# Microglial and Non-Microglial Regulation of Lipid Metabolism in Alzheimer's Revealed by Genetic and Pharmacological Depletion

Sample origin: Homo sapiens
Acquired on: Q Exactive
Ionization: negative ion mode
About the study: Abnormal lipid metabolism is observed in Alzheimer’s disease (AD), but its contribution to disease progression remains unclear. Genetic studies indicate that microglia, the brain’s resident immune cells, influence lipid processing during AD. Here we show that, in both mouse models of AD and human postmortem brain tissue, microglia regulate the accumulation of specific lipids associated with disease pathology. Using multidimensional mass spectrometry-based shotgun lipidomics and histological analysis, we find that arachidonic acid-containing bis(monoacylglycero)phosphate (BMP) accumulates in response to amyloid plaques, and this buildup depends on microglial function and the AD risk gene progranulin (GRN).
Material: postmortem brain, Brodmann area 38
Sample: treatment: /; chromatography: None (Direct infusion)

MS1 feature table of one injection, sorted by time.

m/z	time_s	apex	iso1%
696.600	77	9.3e4	-
788.586	77	9.1e4	-
826.509	77	8.6e4	-
842.925	77	7.6e4	-
878.619	77	6.3e4	-
629.485	77	6.3e4	-
893.635	77	5.8e4	-
799.561	77	4.9e4	-
773.546	77	1.5e5	-
816.525	77	1.5e5	56
869.603	77	1.4e5	-
701.487	77	1.4e5	-
909.632	77	1.3e5	-
908.529	77	1.3e5	-
845.602	77	1.3e5	-
607.883	77	1.2e5	-
642.940	77	1.2e5	-
581.948	77	9.7e4	-
821.546	77	9.0e4	-
974.822	77	8.5e4	-
724.443	77	6.9e4	-
845.558	77	3.7e4	-
753.009	78	1.3e5	-
889.557	78	1.3e5	-
659.941	78	1.0e5	-
870.938	78	6.8e4	-
968.934	78	5.2e4	-
630.535	79	7.2e4	-
861.633	80	1.2e5	-
730.479	80	7.6e4	-
822.573	80	1.2e5	-
622.481	80	9.5e4	-
752.552	80	8.7e4	-
960.926	80	5.8e4	-
757.515	80	4.9e4	-
773.510	80	3.8e4	-
701.989	81	8.4e4	-
848.630	81	7.4e4	-
725.932	81	3.8e4	-
814.587	82	1.0e5	-
970.930	82	7.2e4	-
783.495	82	6.3e4	-
597.469	83	8.6e4	-
866.497	83	7.0e4	-
582.449	83	6.7e4	-
678.618	83	6.4e4	-
788.299	83	6.3e4	-
568.534	83	6.2e4	-
851.519	83	5.4e4	-
766.509	83	9.5e4	-
665.520	83	6.3e4	-
609.483	84	8.8e4	-
560.471	84	8.5e4	-
899.557	84	7.6e4	-
720.853	84	6.4e4	-
781.512	85	1.7e5	-
782.490	85	1.6e5	-
710.966	85	1.5e5	-
931.629	85	1.5e5	-
747.490	85	1.4e5	-
919.665	85	1.4e5	-
609.944	85	1.2e5	-
563.499	85	1.2e5	-
726.365	85	1.2e5	-
682.439	85	1.2e5	-
834.782	85	1.1e5	-
772.506	85	1.0e5	-
772.479	85	9.4e4	-
840.600	85	8.9e4	-
603.317	85	8.6e4	-
721.515	85	8.6e4	-
815.592	85	8.4e4	-
611.498	85	7.1e4	-
562.514	85	6.9e4	-
893.636	85	6.7e4	-
845.527	85	3.8e4	-
762.513	85	1.7e5	-
746.504	85	1.4e5	-
588.501	85	1.3e5	-
583.467	85	1.3e5	-
830.585	85	1.2e5	-
847.636	85	1.2e5	-
879.493	85	1.1e5	-
792.523	85	1.1e5	-
724.444	85	1.0e5	-
588.488	85	9.6e4	-
760.941	85	8.1e4	-
601.491	85	7.2e4	-
917.608	85	3.5e4	-
581.366	86	1.5e5	40
863.649	86	1.3e5	-
629.541	86	1.0e5	-
992.915	86	8.7e4	-
869.526	86	7.1e4	-
732.475	86	6.2e4	-
858.651	87	6.3e4	-
678.459	87	1.5e5	-
822.572	87	7.8e4	-
860.934	87	7.7e4	-
846.632	87	6.8e4	-
773.546	88	1.6e5	-
898.646	88	1.4e5	-
880.601	88	1.2e5	-
681.467	88	1.2e5	-
772.981	88	9.3e4	-
870.549	88	9.2e4	-
865.605	88	8.9e4	-
582.449	88	8.6e4	-
792.929	88	8.4e4	-
719.482	88	8.0e4	-
604.358	88	7.8e4	-
878.619	88	7.8e4	-
842.925	88	7.2e4	-
608.470	88	7.1e4	-
873.537	88	6.6e4	-
603.266	88	6.6e4	-
894.539	88	6.5e4	-
918.826	88	5.8e4	-
856.505	89	1.3e5	-
829.572	89	9.6e4	-
618.875	89	9.6e4	-
905.510	89	8.0e4	-
821.546	89	7.2e4	-
771.387	89	6.2e4	-
995.549	89	6.1e4	-
904.939	89	5.4e4	-
788.298	89	4.7e4	-
631.467	89	4.4e4	-
866.497	92	7.1e4	-
746.527	92	7.0e4	-
878.620	92	6.6e4	-
893.529	93	1.6e5	-
772.506	93	1.0e5	-
815.592	93	7.8e4	-
871.562	93	7.3e4	-
686.851	93	7.3e4	-
792.523	93	7.3e4	-
930.662	93	7.1e4	-
942.800	93	1.2e5	-
870.939	93	7.5e4	-
846.632	93	7.3e4	-
845.558	93	6.3e4	-
783.494	94	8.1e4	-
892.922	94	7.2e4	-
766.564	94	6.9e4	-
698.464	94	1.4e5	-
899.556	94	7.9e4	-
938.824	94	7.3e4	-
619.379	94	7.0e4	-
607.381	95	1.7e5	46
817.495	95	1.5e5	-
593.366	95	1.5e5	75
845.602	95	1.5e5	-
595.883	95	1.4e5	-
871.618	95	1.4e5	-
756.511	95	1.3e5	-
830.585	95	1.3e5	69
582.278	95	1.3e5	-
841.493	95	1.3e5	-
699.490	95	1.2e5	-
761.546	95	1.2e5	-
568.533	95	1.2e5	-
906.651	95	1.2e5	-
765.010	95	1.1e5	-
608.470	95	1.1e5	-
692.936	95	1.1e5	-
950.529	95	8.9e4	-
888.661	95	8.9e4	-
792.929	95	8.6e4	-
561.483	95	8.3e4	-
743.482	95	7.8e4	-
562.515	95	7.6e4	-
817.528	95	7.2e4	-
870.468	95	6.6e4	-
578.269	95	1.3e5	-
592.860	95	8.9e4	-
919.665	96	1.5e5	-
700.981	96	1.4e5	113
760.543	96	1.4e5	-
885.585	96	1.3e5	-
566.518	96	1.3e5	-
915.489	96	1.2e5	-
773.988	96	1.2e5	-
715.500	96	1.1e5	-
857.461	96	1.1e5	-
597.469	96	1.1e5	-
665.434	96	9.6e4	-
674.478	96	8.4e4	-
827.450	96	7.8e4	-
578.439	96	4.6e4	-
863.603	96	1.6e5	-
586.309	96	1.5e5	-
581.948	96	1.4e5	-
759.494	96	1.4e5	-
843.509	96	1.3e5	-
785.510	96	1.3e5	-
729.009	96	1.3e5	-
559.947	96	1.3e5	-
931.628	96	1.3e5	-
909.635	96	1.2e5	-
622.481	96	1.2e5	-
617.867	96	1.2e5	-
921.841	96	1.2e5	-
582.373	96	1.2e5	-
741.514	96	1.1e5	-
834.259	96	1.1e5	-
621.416	96	1.0e5	-
558.278	96	7.9e4	-
605.867	97	1.6e5	-
752.552	97	1.4e5	-
760.940	97	7.3e4	-
578.296	97	5.5e4	-
596.386	97	5.5e4	-
774.493	98	1.0e5	-
870.937	98	5.3e4	-
665.532	98	3.4e4	-
797.543	98	1.4e5	-
893.635	98	7.5e4	-
974.822	98	6.6e4	-
721.515	98	6.0e4	-
772.981	98	4.9e4	-
580.358	99	1.2e5	-
871.562	99	1.1e5	-
698.966	100	1.5e5	-
723.450	100	6.4e4	-
682.440	100	5.8e4	-
592.358	100	1.5e5	-
901.535	100	1.3e5	-
861.587	100	8.0e4	-
968.934	100	8.0e4	-
938.824	100	6.8e4	-
896.557	101	8.0e4	-
858.651	101	7.6e4	-
772.505	101	7.3e4	-
868.943	101	6.8e4	-
686.851	102	6.0e4	-
888.661	102	1.3e5	-
870.468	102	6.3e4	-
630.372	102	6.2e4	-
826.510	103	5.9e4	-
741.010	103	1.4e5	-
827.450	103	9.4e4	-
936.929	103	8.3e4	-
580.859	103	7.1e4	-
678.620	103	5.1e4	-
869.546	104	1.6e5	-
850.514	104	1.3e5	-
771.529	104	1.2e5	-
572.475	104	9.6e4	-
720.495	104	4.9e4	-
861.633	104	1.3e5	-
930.662	104	7.7e4	-
918.826	104	6.9e4	-
865.494	105	1.6e5	-
604.357	105	8.2e4	-
582.450	105	7.8e4	-
957.780	105	7.1e4	-
618.875	105	1.6e5	-
903.597	105	1.6e5	-
864.603	105	1.4e5	58
804.559	105	1.3e5	-
798.558	105	1.3e5	-
729.008	105	1.2e5	-
774.996	105	1.2e5	-
592.860	105	1.1e5	-
829.571	105	1.1e5	-
760.533	105	1.1e5	-
872.630	105	1.1e5	-
560.471	105	1.0e5	-
802.510	105	1.0e5	-
583.467	105	1.0e5	-
815.591	105	9.2e4	-
659.379	105	8.7e4	-
753.556	105	8.7e4	-
799.529	105	8.2e4	-
845.638	106	1.6e5	-
854.489	106	1.6e5	-
919.665	106	1.6e5	-
797.509	106	1.1e5	-
766.564	106	9.9e4	-
588.488	106	9.1e4	-
960.926	106	9.0e4	-
565.533	106	8.3e4	-
603.317	106	8.0e4	-
665.541	106	7.9e4	-
700.479	106	1.7e5	-
593.403	106	1.6e5	-
880.601	106	1.5e5	-
885.586	106	1.3e5	-
976.776	106	1.2e5	-
719.481	106	1.1e5	-
743.535	106	1.0e5	-
651.401	106	9.9e4	-
586.345	106	9.8e4	-
702.509	106	9.7e4	-
678.467	106	9.0e4	-
848.630	106	8.4e4	-
724.521	106	7.4e4	-
835.170	106	6.5e4	-
726.365	107	1.2e5	-
659.940	107	8.3e4	-
723.452	107	4.1e4	-
753.010	107	1.6e5	-
820.540	107	1.3e5	-
834.784	107	9.9e4	-
878.622	107	8.7e4	-
619.379	107	8.2e4	-
856.599	107	6.9e4	-
788.777	107	6.6e4	-
630.535	107	6.1e4	-
588.502	108	1.6e5	-
915.579	108	1.4e5	-
909.635	108	1.4e5	-
876.579	108	1.3e5	-
855.494	108	1.2e5	-
581.509	108	1.0e5	-
789.502	108	1.0e5	-
846.632	108	9.7e4	-
995.550	108	9.2e4	-
723.511	108	9.2e4	-
721.515	108	8.8e4	-
780.580	108	8.4e4	-
723.489	108	8.3e4	-
887.471	108	8.1e4	-
804.530	108	7.8e4	-
680.568	108	7.3e4	-
752.554	108	1.5e5	-
593.867	108	1.3e5	-
772.518	108	1.2e5	-
938.824	108	1.1e5	-
844.554	108	1.0e5	-
578.268	108	9.8e4	-
732.475	108	8.5e4	-
629.485	108	8.2e4	-
808.659	108	7.3e4	-
794.525	109	1.5e5	-
857.460	109	1.5e5	-
659.544	109	1.4e5	-
762.513	109	1.4e5	-
830.584	109	1.4e5	75
717.520	109	1.3e5	-
821.546	109	1.0e5	-
551.901	109	1.0e5	-
792.523	109	9.7e4	-
562.514	109	9.3e4	-
769.527	109	9.1e4	-
957.780	109	8.4e4	-
891.596	110	6.4e4	-
581.868	111	1.1e5	-
772.506	111	7.4e4	-
752.542	111	6.9e4	-
974.822	111	6.0e4	-
745.514	111	4.2e4	-
759.495	111	1.0e5	-
578.269	111	9.8e4	-
685.584	111	7.0e4	-
576.948	111	6.9e4	-
746.527	111	6.3e4	-
915.488	112	1.1e5	-
788.585	112	8.6e4	-
906.651	112	7.4e4	-
611.498	112	7.0e4	-
738.953	112	6.7e4	-
724.522	112	6.3e4	-
899.556	112	6.2e4	-
880.505	113	1.6e5	-
622.481	113	1.0e5	-
992.915	113	8.0e4	-
982.835	113	6.9e4	-
842.925	113	6.6e4	-
678.239	113	6.5e4	-
701.486	114	1.4e5	-
791.532	114	1.2e5	-
674.478	114	7.9e4	-
865.606	114	6.9e4	-
918.825	114	6.8e4	-
774.494	114	6.5e4	-
715.499	115	1.2e5	-
870.938	115	7.2e4	-
678.458	115	1.4e5	-
629.541	115	9.7e4	-
686.851	115	7.1e4	-
629.485	115	6.0e4	-
659.379	115	5.9e4	-
895.616	115	4.5e4	-
897.540	116	7.8e4	-
686.921	116	3.5e4	-
821.545	117	7.3e4	-
930.662	117	4.3e4	-
686.963	117	7.3e4	-
732.475	117	6.7e4	-
783.494	117	5.8e4	-
595.381	118	1.5e5	-
773.988	118	1.3e5	47
630.371	118	8.2e4	-
686.946	118	7.0e4	-
770.563	118	7.0e4	-
582.373	118	6.8e4	-
644.834	118	6.1e4	-
630.535	118	8.8e4	-
